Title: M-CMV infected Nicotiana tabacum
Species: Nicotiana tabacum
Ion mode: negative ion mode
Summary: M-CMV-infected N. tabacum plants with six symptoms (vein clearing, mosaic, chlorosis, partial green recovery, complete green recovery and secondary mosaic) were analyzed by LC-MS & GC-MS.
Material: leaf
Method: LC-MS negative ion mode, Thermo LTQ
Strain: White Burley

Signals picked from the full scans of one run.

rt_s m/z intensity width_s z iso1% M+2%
288 498.7 1.5e3 4 - - -
288 526.3 1.4e3 2 1 51 -
288 424.6 1.3e3 2 - - -
288 500.5 9.0e2 14 - - -
288 559.4 8.8e2 14 - - -
288 734.0 8.6e2 6 - - -
288 461.2 8.0e2 5 - - -
288 663.6 7.7e2 5 - - -
289 483.1 2.7e3 2 - - -
289 548.8 1.9e3 2 - - -
289 526.7 1.4e3 5 - - -
289 282.3 1.1e3 7 - - -
289 672.8 1.0e3 8 - - -
289 695.6 8.1e2 6 - - -
289 777.3 6.7e2 9 - - -
289 110.1 9.1e2 37 - - -
289 756.4 8.8e2 8 - - -
289 712.6 8.6e2 3 - - -
290 144.2 5.8e3 16 - - -
290 508.3 2.5e3 2 1 32 -
290 790.8 1.4e3 2 - - -
290 268.6 9.6e2 5 - - -
290 397.1 7.5e2 5 - - -
290 384.4 7.4e2 9 - - -
290 517.5 7.2e2 6 - - -
290 668.9 7.2e2 4 - - -
290 575.2 4.1e3 2 - - -
290 469.1 1.3e3 2 - - -
290 204.2 9.0e2 5 - - -
290 484.6 8.1e2 2 - - -
290 300.3 7.0e2 6 - - -
291 250.9 3.7e3 5 - - -
291 344.4 1.5e3 3 - - -
291 330.6 1.5e3 5 - - -
291 628.9 8.5e2 4 - - -
291 432.9 8.5e2 8 - - -
291 372.0 8.5e2 5 - - -
291 440.5 1.3e3 4 - - -
291 324.3 8.7e2 8 - - -
291 689.5 8.3e2 8 - - -
